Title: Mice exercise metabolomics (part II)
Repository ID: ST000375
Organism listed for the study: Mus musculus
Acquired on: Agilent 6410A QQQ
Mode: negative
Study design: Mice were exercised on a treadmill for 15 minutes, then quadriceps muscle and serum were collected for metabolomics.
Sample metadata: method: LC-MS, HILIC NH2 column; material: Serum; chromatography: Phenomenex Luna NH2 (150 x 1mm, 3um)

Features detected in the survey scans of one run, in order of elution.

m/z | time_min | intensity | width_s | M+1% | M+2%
791.542 | 4.59 | 1.5e3 | 74 | - | -
223.172 | 4.59 | 8.0e2 | 12 | - | -
473.182 | 4.60 | 1.7e3 | 16 | 45 | -
357.062 | 4.62 | 9.5e2 | 13 | - | -
113.054 | 4.62 | 9.3e2 | 41 | - | -
561.246 | 4.64 | 1.3e3 | 39 | - | -
146.002 | 4.64 | 9.1e2 | 16 | - | -
297.243 | 4.65 | 2.1e3 | 25 | - | -
125.019 | 4.65 | 1.6e3 | 31 | - | -
243.064 | 4.65 | 9.3e2 | 6 | - | -
180.993 | 4.69 | 9.8e2 | 7 | - | -
1083.525 | 4.70 | 3.1e3 | 43 | - | -
692.315 | 4.70 | 2.4e3 | 45 | - | -
1149.060 | 4.70 | 1.4e3 | 35 | - | -
343.130 | 4.72 | 9.5e2 | 9 | - | -
559.248 | 4.74 | 3.1e3 | 43 | - | -
295.226 | 4.74 | 1.7e3 | 21 | - | -
691.320 | 4.74 | 1.7e3 | 44 | - | -
1084.023 | 4.74 | 1.1e3 | 28 | - | -
188.988 | 4.75 | 1.9e3 | 13 | - | -
1085.524 | 4.75 | 1.6e3 | 38 | - | -
284.270 | 4.75 | 1.1e3 | 8 | - | -
428.178 | 4.75 | 1.0e3 | 40 | - | -
821.386 | 4.75 | 9.9e2 | 42 | 38 | -
168.036 | 4.77 | 3.9e3 | 60 | - | -
97.029 | 4.77 | 1.6e3 | 52 | - | -
1149.559 | 4.77 | 1.2e3 | 34 | 141 | -
297.109 | 4.79 | 3.9e3 | 48 | - | -
167.042 | 4.79 | 8.8e2 | 33 | - | -
693.316 | 4.79 | 8.6e2 | 16 | - | -
473.183 | 4.80 | 1.9e3 | 48 | - | -
213.016 | 4.80 | 1.5e3 | 12 | - | -
1084.526 | 4.82 | 2.5e3 | 40 | - | -
228.079 | 4.82 | 1.1e3 | 20 | - | -
228.082 | 4.84 | 1.5e3 | 23 | - | -
341.106 | 4.84 | 9.3e2 | 9 | - | -
236.108 | 4.85 | 1.2e3 | 9 | - | -
560.250 | 4.85 | 9.8e2 | 36 | - | -
244.139 | 4.89 | 1.8e3 | 16 | - | -
146.001 | 4.89 | 1.0e3 | 54 | - | -
244.136 | 4.90 | 1.8e3 | 11 | - | -
274.051 | 4.90 | 8.7e2 | 17 | - | -
271.228 | 4.94 | 1.1e3 | 18 | - | -
720.355 | 4.94 | 1.0e3 | 14 | - | -
355.068 | 4.95 | 1.1e3 | 7 | - | -
474.189 | 4.95 | 9.5e2 | 25 | - | -
176.044 | 5.00 | 1.2e3 | 5 | - | -
458.213 | 5.02 | 1.9e3 | 29 | - | -
342.133 | 5.05 | 2.3e3 | 73 | - | -
896.321 | 5.05 | 2.1e3 | 73 | - | -
185.154 | 5.05 | 1.8e3 | 33 | - | -
327.144 | 5.05 | 1.5e3 | 26 | - | -
130.992 | 5.05 | 1.2e3 | 13 | - | -
212.065 | 5.09 | 2.2e3 | 33 | - | -
271.226 | 5.09 | 1.2e3 | 16 | - | -
460.212 | 5.10 | 9.1e2 | 22 | - | -
355.069 | 5.12 | 9.1e2 | 13 | - | -
115.071 | 5.14 | 1.5e3 | 11 | - | -
331.149 | 5.14 | 1.4e3 | 18 | - | -
341.107 | 5.14 | 1.0e3 | 10 | - | -
274.054 | 5.14 | 8.9e2 | 11 | - | -
292.170 | 5.15 | 1.4e3 | 36 | - | -
367.107 | 5.15 | 9.3e2 | 29 | - | -
305.066 | 5.15 | 8.1e2 | 22 | - | -
236.105 | 5.17 | 2.0e3 | 24 | - | -
230.987 | 5.17 | 1.0e3 | 4 | - | -
221.154 | 5.19 | 2.3e3 | 18 | - | -
198.072 | 5.19 | 2.3e3 | 39 | - | -
152.044 | 5.19 | 2.2e3 | 41 | - | -
343.126 | 5.19 | 9.7e2 | 21 | - | -
331.142 | 5.20 | 1.8e3 | 7 | - | -
488.248 | 5.20 | 1.6e3 | 25 | - | -
94.926 | 5.20 | 1.6e3 | 34 | - | -
153.021 | 5.20 | 1.1e3 | 12 | - | -
334.150 | 5.20 | 1.0e3 | 13 | - | -
330.155 | 5.20 | 1.0e3 | 22 | - | -
239.078 | 5.22 | 3.8e3 | 33 | - | -
190.018 | 5.22 | 2.5e3 | 94 | - | -
554.211 | 5.22 | 1.5e3 | 28 | - | -
341.101 | 5.22 | 1.2e3 | 17 | - | -
92.929 | 5.24 | 2.0e3 | 39 | - | -
387.166 | 5.25 | 2.8e3 | 41 | - | -
147.045 | 5.25 | 2.0e3 | 24 | - | -
227.201 | 5.25 | 1.6e3 | 26 | - | -
147.081 | 5.25 | 1.1e3 | 18 | - | -
205.993 | 5.25 | 9.4e2 | 21 | - | -
325.018 | 5.25 | 8.0e2 | 13 | - | -
180.990 | 5.27 | 1.3e3 | 41 | - | -
241.218 | 5.27 | 9.9e2 | 33 | - | -
154.947 | 5.27 | 8.3e2 | 17 | - | -
204.086 | 5.29 | 1.9e3 | 24 | - | -
187.133 | 5.29 | 1.1e3 | 14 | - | -
417.075 | 5.29 | 9.7e2 | 22 | - | -
134.895 | 5.30 | 2.2e3 | 41 | - | -
284.268 | 5.30 | 8.9e2 | 17 | - | -
180.059 | 5.30 | 8.7e2 | 56 | - | -
217.032 | 5.32 | 3.7e3 | 31 | - | -
220.121 | 5.32 | 3.0e3 | 19 | - | -
138.020 | 5.32 | 1.3e3 | 19 | - | -
334.154 | 5.32 | 1.1e3 | 17 | - | -
1181.745 | 5.32 | 9.8e2 | 57 | - | -
168.035 | 5.34 | 1.2e3 | 17 | - | -
341.106 | 5.34 | 1.2e3 | 18 | - | -
271.087 | 5.34 | 9.8e2 | 19 | - | -
388.148 | 5.34 | 8.3e2 | 11 | - | -
404.109 | 5.35 | 8.6e2 | 17 | - | -
130.166 | 5.37 | 1.2e3 | 12 | - | -
172.144 | 5.37 | 8.5e2 | 18 | - | -
176.046 | 5.39 | 2.4e3 | 31 | - | -
177.043 | 5.39 | 1.1e3 | 19 | - | -
172.958 | 5.40 | 1.6e3 | 12 | - | -
248.042 | 5.40 | 1.4e3 | 21 | - | -
404.104 | 5.40 | 1.2e3 | 25 | - | -
294.073 | 5.42 | 2.2e3 | 29 | - | -
538.191 | 5.42 | 1.2e3 | 32 | - | -
217.117 | 5.42 | 8.0e2 | 8 | - | -
248.046 | 5.45 | 1.5e3 | 5 | - | -
345.091 | 5.45 | 1.4e3 | 35 | - | -
280.985 | 5.45 | 1.1e3 | 32 | - | -
115.074 | 5.47 | 1.9e3 | 12 | - | -
161.046 | 5.47 | 1.7e3 | 42 | - | -
339.036 | 5.47 | 1.0e3 | 24 | - | -
381.097 | 5.47 | 1.0e3 | 42 | - | -
791.543 | 5.47 | 9.2e2 | 13 | - | -
241.216 | 5.47 | 8.6e2 | 10 | - | -
1179.737 | 5.49 | 3.4e3 | 58 | - | -
329.094 | 5.49 | 9.9e2 | 13 | - | -
136.892 | 5.50 | 9.7e2 | 29 | - | -
141.017 | 5.52 | 2.0e3 | 26 | - | -
197.808 | 5.52 | 1.9e3 | 23 | - | -
473.183 | 5.52 | 9.5e2 | 13 | - | -
158.127 | 5.54 | 2.2e3 | 18 | - | -
172.960 | 5.54 | 1.6e3 | 7 | - | -
274.053 | 5.54 | 1.4e3 | 24 | - | -
263.058 | 5.54 | 1.4e3 | 8 | - | -
147.046 | 5.54 | 1.1e3 | 7 | - | -
199.806 | 5.54 | 1.1e3 | 22 | - | -
343.122 | 5.54 | 9.9e2 | 17 | - | -
281.250 | 5.54 | 9.9e2 | 7 | - | -
284.271 | 5.54 | 9.8e2 | 15 | - | -
154.949 | 5.54 | 8.9e2 | 10 | - | -
213.964 | 5.55 | 1.4e3 | 6 | - | -
318.094 | 5.55 | 9.7e2 | 16 | - | -
315.255 | 5.57 | 2.8e3 | 27 | - | -
888.576 | 5.57 | 2.4e3 | 23 | - | -
351.230 | 5.57 | 2.0e3 | 11 | - | -
130.994 | 5.57 | 1.2e3 | 26 | - | -
377.259 | 5.57 | 9.3e2 | 25 | - | -
330.981 | 5.57 | 9.3e2 | 21 | - | -
417.075 | 5.59 | 1.3e3 | 11 | - | -
909.549 | 5.60 | 1.6e3 | 26 | - | -
280.988 | 5.60 | 1.0e3 | 12 | - | -
889.580 | 5.62 | 1.4e3 | 24 | - | -
271.091 | 5.62 | 8.9e2 | 16 | - | -
293.179 | 5.64 | 1.5e3 | 11 | - | -
197.813 | 5.64 | 1.2e3 | 6 | - | -
538.197 | 5.64 | 9.7e2 | 10 | 41 | -
227.208 | 5.65 | 1.1e3 | 6 | - | -
316.121 | 5.67 | 3.4e3 | 6 | - | -
908.542 | 5.67 | 2.3e3 | 16 | - | -
59.019 | 5.67 | 2.0e3 | 6 | - | -
115.080 | 5.67 | 1.7e3 | 12 | - | -
906.529 | 5.67 | 1.7e3 | 22 | 58 | -
437.045 | 5.67 | 9.7e2 | 20 | - | -
171.011 | 5.69 | 1.5e3 | 8 | - | -
274.059 | 5.69 | 1.4e3 | 6 | - | -
180.992 | 5.69 | 1.2e3 | 29 | - | -
199.177 | 5.69 | 1.1e3 | 5 | - | -
121.034 | 5.69 | 9.5e2 | 9 | - | -
161.050 | 5.70 | 1.5e3 | 6 | - | -
143.112 | 5.70 | 1.5e3 | 6 | - | -
417.074 | 5.70 | 1.2e3 | 6 | - | -
177.046 | 5.70 | 8.5e2 | 20 | - | -
221.076 | 5.72 | 1.5e3 | 26 | - | -
339.039 | 5.72 | 1.4e3 | 16 | - | -
435.046 | 5.72 | 1.1e3 | 31 | - | -
874.646 | 5.72 | 1.0e3 | 27 | 29 | -
982.996 | 5.75 | 3.7e3 | 5 | 16 | -
1040.040 | 5.75 | 3.5e3 | 3 | 27 | -
114.057 | 5.75 | 3.1e3 | 11 | - | -
967.000 | 5.75 | 2.9e3 | 227 | - | -
862.560 | 5.75 | 2.9e3 | 26 | 63 | -
141.018 | 5.75 | 2.3e3 | 28 | - | -
705.995 | 5.75 | 2.2e3 | 5 | - | -
1031.973 | 5.75 | 1.7e3 | 3 | - | -
263.057 | 5.75 | 1.3e3 | 16 | - | -
858.614 | 5.75 | 1.2e3 | 18 | - | -
316.117 | 5.77 | 2.5e3 | 16 | - | -
1180.741 | 5.77 | 2.4e3 | 59 | - | -
161.045 | 5.77 | 1.7e3 | 11 | - | -
248.043 | 5.77 | 1.5e3 | 18 | - | -
909.539 | 5.77 | 1.2e3 | 8 | - | -
230.988 | 5.77 | 1.1e3 | 19 | - | -
281.248 | 5.77 | 8.9e2 | 70 | - | -
870.623 | 5.79 | 2.1e3 | 28 | 51 | -
176.047 | 5.79 | 1.9e3 | 34 | - | -
845.611 | 5.79 | 1.8e3 | 27 | - | -
864.575 | 5.79 | 1.8e3 | 29 | 49 | -
220.120 | 5.79 | 1.4e3 | 15 | - | -
130.994 | 5.79 | 1.3e3 | 7 | - | -
345.090 | 5.79 | 1.1e3 | 16 | - | -
217.031 | 5.79 | 1.1e3 | 9 | - | -
868.604 | 5.79 | 8.4e2 | 32 | - | -
878.498 | 5.80 | 3.8e3 | 21 | 58 | -
987.581 | 5.80 | 2.6e3 | 43 | - | -
380.088 | 5.80 | 2.0e3 | 12 | - | -
134.896 | 5.80 | 1.8e3 | 18 | - | -
124.993 | 5.82 | 1.7e3 | 24 | - | -
199.009 | 5.82 | 1.3e3 | 18 | - | -
339.033 | 5.82 | 1.2e3 | 7 | - | -
208.935 | 5.82 | 1.1e3 | 20 | - | -
744.954 | 5.82 | 8.8e2 | 23 | - | -
92.929 | 5.82 | 8.5e2 | 18 | - | -
242.082 | 5.84 | 3.9e3 | 7 | - | -
294.073 | 5.84 | 1.3e3 | 15 | - | -
199.005 | 5.84 | 1.1e3 | 8 | - | -
866.586 | 5.84 | 9.7e2 | 28 | 53 | -
821.540 | 5.84 | 9.5e2 | 15 | - | -
241.217 | 5.84 | 9.0e2 | 22 | - | -
435.049 | 5.84 | 8.5e2 | 11 | - | -
199.804 | 5.84 | 8.3e2 | 9 | - | -
280.987 | 5.85 | 9.6e2 | 11 | - | -
494.969 | 5.85 | 8.4e2 | 32 | - | -
283.265 | 5.87 | 3.8e3 | 152 | - | -
844.607 | 5.87 | 3.3e3 | 25 | - | -
860.545 | 5.87 | 2.2e3 | 26 | 59 | -
394.973 | 5.87 | 9.8e2 | 9 | - | -
242.080 | 5.89 | 3.6e3 | 12 | - | -
180.035 | 5.89 | 2.3e3 | 17 | - | -
820.536 | 5.89 | 2.1e3 | 15 | - | -
59.015 | 5.90 | 2.0e3 | 124 | - | -
173.115 | 5.90 | 1.4e3 | 13 | - | -
330.982 | 5.90 | 9.0e2 | 19 | - | -
193.054 | 5.92 | 2.2e3 | 23 | - | -
177.043 | 5.92 | 8.3e2 | 35 | - | -
988.584 | 5.94 | 1.4e3 | 46 | 55 | -
161.047 | 5.94 | 1.0e3 | 13 | - | -
855.503 | 5.95 | 2.0e3 | 26 | - | -
199.172 | 5.95 | 9.7e2 | 13 | - | -
909.483 | 5.95 | 9.5e2 | 8 | - | -
818.536 | 5.97 | 4.0e3 | 25 | 59 | -
854.498 | 6.00 | 3.1e3 | 28 | - | -
171.140 | 6.00 | 2.6e3 | 24 | - | -
747.498 | 6.00 | 2.3e3 | 27 | 50 | -
914.472 | 6.02 | 1.1e3 | 32 | 54 | -
271.090 | 6.04 | 1.1e3 | 9 | - | -
417.255 | 6.04 | 8.2e2 | 7 | - | -
842.592 | 6.05 | 2.1e3 | 30 | - | -
394.974 | 6.05 | 8.1e2 | 5 | - | -
894.493 | 6.07 | 3.4e3 | 29 | 44 | -
908.464 | 6.07 | 1.6e3 | 28 | - | -
171.103 | 6.07 | 8.9e2 | 24 | - | -
235.182 | 6.10 | 1.7e3 | 33 | - | -
872.487 | 6.10 | 1.5e3 | 29 | - | -
128.035 | 6.10 | 1.4e3 | 12 | - | -
271.086 | 6.10 | 1.1e3 | 41 | - | -
121.031 | 6.10 | 1.0e3 | 38 | - | -
146.083 | 6.12 | 1.8e3 | 19 | - | -
909.468 | 6.12 | 9.8e2 | 25 | - | -
284.267 | 6.12 | 9.2e2 | 40 | - | -
787.540 | 6.12 | 8.3e2 | 6 | - | -
416.761 | 6.12 | 8.2e2 | 18 | - | -
910.468 | 6.14 | 1.3e3 | 24 | - | -
893.492 | 6.15 | 2.5e3 | 32 | - | -
852.486 | 6.15 | 1.2e3 | 20 | 70 | -
816.572 | 6.17 | 3.0e3 | 17 | 51 | -
171.011 | 6.17 | 1.5e3 | 25 | - | -
199.169 | 6.17 | 1.1e3 | 23 | - | -
378.088 | 6.19 | 1.3e3 | 11 | - | -
280.987 | 6.22 | 1.0e3 | 14 | - | -
136.891 | 6.25 | 1.0e3 | 13 | - | -
870.494 | 6.25 | 9.7e2 | 11 | 45 | -
802.562 | 6.25 | 9.1e2 | 17 | - | -
84.952 | 6.25 | 8.4e2 | 12 | - | -
829.484 | 6.27 | 1.2e3 | 13 | - | -
208.937 | 6.27 | 8.0e2 | 8 | - | -
170.045 | 6.27 | 8.0e2 | 21 | - | -
772.550 | 6.29 | 2.1e3 | 15 | 45 | -
131.058 | 6.29 | 1.9e3 | 56 | - | -
128.037 | 6.29 | 1.3e3 | 31 | - | -
868.488 | 6.29 | 1.1e3 | 21 | - | -
694.956 | 6.29 | 8.9e2 | 59 | - | -
82.955 | 6.30 | 1.8e3 | 10 | - | -
280.982 | 6.30 | 1.1e3 | 10 | - | -
645.303 | 6.32 | 1.6e3 | 18 | - | -
130.993 | 6.32 | 1.5e3 | 109 | - | -
828.484 | 6.34 | 1.9e3 | 16 | - | -
126.906 | 6.35 | 1.9e3 | 10 | - | -
199.171 | 6.35 | 1.2e3 | 32 | - | -
864.462 | 6.37 | 1.8e3 | 14 | 60 | 83
643.290 | 6.39 | 3.6e3 | 16 | 39 | -
862.469 | 6.39 | 8.9e2 | 13 | - | -
159.103 | 6.39 | 8.4e2 | 13 | - | -
770.532 | 6.40 | 9.5e2 | 15 | 38 | -
430.973 | 6.40 | 8.3e2 | 36 | - | -
494.970 | 6.40 | 8.2e2 | 88 | - | -
621.302 | 6.44 | 2.6e3 | 18 | 38 | -
644.961 | 6.44 | 1.0e3 | 41 | - | -
701.512 | 6.44 | 8.3e2 | 19 | - | -
846.506 | 6.45 | 2.8e3 | 15 | 56 | -
287.225 | 6.45 | 1.3e3 | 15 | - | -
844.486 | 6.47 | 1.4e3 | 13 | - | -
784.513 | 6.49 | 3.9e3 | 14 | 49 | -
774.531 | 6.49 | 3.1e3 | 14 | 50 | -
112.051 | 6.49 | 1.1e3 | 7 | - | -
804.489 | 6.49 | 1.0e3 | 10 | - | -
622.308 | 6.49 | 9.1e2 | 23 | - | -
870.516 | 6.50 | 9.8e2 | 11 | 51 | -
129.057 | 6.52 | 1.8e3 | 20 | - | -
339.035 | 6.52 | 1.8e3 | 30 | - | -
325.024 | 6.52 | 1.6e3 | 18 | - | -
772.527 | 6.52 | 1.2e3 | 10 | 46 | -
597.307 | 6.54 | 3.0e3 | 11 | 28 | -
763.527 | 6.54 | 1.3e3 | 13 | - | -
403.235 | 6.54 | 1.3e3 | 12 | - | -
327.216 | 6.54 | 8.1e2 | 15 | - | -
201.116 | 6.55 | 3.5e3 | 12 | 10 | -
230.989 | 6.55 | 1.4e3 | 46 | - | -
744.519 | 6.55 | 1.3e3 | 13 | 53 | -
215.035 | 6.55 | 1.1e3 | 36 | - | -
171.104 | 6.57 | 3.8e3 | 11 | 18 | -
846.521 | 6.57 | 2.3e3 | 11 | - | -
248.044 | 6.57 | 2.2e3 | 35 | - | -
265.149 | 6.57 | 9.2e2 | 30 | - | -
110.978 | 6.59 | 1.8e3 | 8 | - | -
133.994 | 6.59 | 1.6e3 | 9 | - | -
232.927 | 6.59 | 8.2e2 | 13 | - | -
331.247 | 6.60 | 1.2e3 | 12 | - | -
241.217 | 6.60 | 1.0e3 | 98 | - | -
452.137 | 6.62 | 3.0e3 | 12 | 30 | 24
280.987 | 6.62 | 1.2e3 | 22 | - | -
488.112 | 6.64 | 2.5e3 | 10 | 26 | 53
347.091 | 6.64 | 8.8e2 | 25 | - | -
758.498 | 6.65 | 3.5e3 | 11 | 45 | -
759.499 | 6.65 | 1.6e3 | 11 | - | -
180.992 | 6.65 | 1.5e3 | 12 | - | -
595.291 | 6.65 | 1.2e3 | 13 | 42 | -
330.978 | 6.65 | 1.0e3 | 46 | - | -
1195.731 | 6.67 | 1.9e3 | 13 | 78 | 34
403.230 | 6.67 | 1.2e3 | 12 | - | -
92.929 | 6.67 | 9.4e2 | 42 | - | -
821.517 | 6.69 | 2.1e3 | 15 | 63 | -
663.321 | 6.69 | 1.6e3 | 9 | 34 | -
316.064 | 6.69 | 9.8e2 | 26 | - | -
325.029 | 6.70 | 2.0e3 | 18 | - | -
345.091 | 6.70 | 1.5e3 | 32 | - | -
271.089 | 6.72 | 1.1e3 | 39 | - | -
271.159 | 6.72 | 9.5e2 | 10 | - | -
820.514 | 6.74 | 3.8e3 | 13 | - | -
571.290 | 6.74 | 3.0e3 | 12 | 31 | -
274.054 | 6.74 | 2.1e3 | 28 | - | -
802.560 | 6.74 | 1.9e3 | 12 | 43 | -
230.987 | 6.74 | 1.5e3 | 43 | - | -
327.024 | 6.74 | 9.1e2 | 11 | - | -
208.936 | 6.77 | 2.6e3 | 28 | - | -
734.496 | 6.77 | 1.6e3 | 13 | 63 | -
194.907 | 6.77 | 1.4e3 | 28 | - | -
280.985 | 6.77 | 1.2e3 | 28 | - | -
597.096 | 6.77 | 1.1e3 | 29 | - | -
337.126 | 6.77 | 1.1e3 | 5 | - | -
137.028 | 6.77 | 9.5e2 | 8 | - | -
271.086 | 6.77 | 9.2e2 | 28 | - | -
270.209 | 6.79 | 2.7e3 | 7 | 21 | -
112.053 | 6.79 | 8.7e2 | 38 | - | -
211.065 | 6.79 | 8.0e2 | 13 | - | -
210.933 | 6.80 | 1.5e3 | 25 | - | -
232.923 | 6.80 | 8.0e2 | 13 | - | -
146.087 | 6.82 | 1.2e3 | 13 | - | -
744.953 | 6.82 | 8.9e2 | 123 | - | -
326.031 | 6.82 | 8.1e2 | 7 | - | -
303.133 | 6.84 | 1.4e3 | 8 | - | -
503.256 | 6.84 | 1.0e3 | 13 | 38 | -
177.042 | 6.84 | 1.0e3 | 25 | - | -
329.094 | 6.84 | 9.3e2 | 44 | - | -
208.032 | 6.85 | 1.2e3 | 9 | - | -
180.989 | 6.85 | 9.9e2 | 6 | - | -
483.118 | 6.85 | 9.7e2 | 23 | - | -
195.811 | 6.87 | 1.8e3 | 107 | - | -
199.170 | 6.87 | 9.6e2 | 28 | - | -
188.021 | 6.87 | 8.1e2 | 13 | - | -
268.191 | 6.89 | 9.2e2 | 5 | - | -
774.532 | 6.89 | 8.6e2 | 16 | - | -
208.072 | 6.90 | 2.1e3 | 158 | - | -
1167.693 | 6.90 | 8.3e2 | 14 | 70 | -
694.956 | 6.92 | 8.3e2 | 76 | - | -
185.118 | 6.92 | 8.1e2 | 12 | - | -
146.967 | 6.94 | 1.2e3 | 7 | - | -
372.118 | 6.94 | 9.2e2 | 12 | - | -
61.990 | 6.95 | 4.0e3 | 11 | - | -
159.104 | 6.95 | 2.7e3 | 10 | - | -
566.160 | 6.95 | 1.3e3 | 9 | - | -
330.074 | 6.99 | 2.0e3 | 14 | - | -
315.175 | 6.99 | 1.9e3 | 7 | - | -
115.041 | 6.99 | 1.1e3 | 9 | - | -
285.102 | 7.00 | 3.5e3 | 139 | - | -
210.009 | 7.00 | 1.0e3 | 12 | - | -
176.046 | 7.02 | 2.2e3 | 110 | - | -
383.123 | 7.02 | 9.2e2 | 26 | - | -
187.100 | 7.04 | 1.4e3 | 16 | - | -
284.268 | 7.04 | 8.6e2 | 50 | - | -
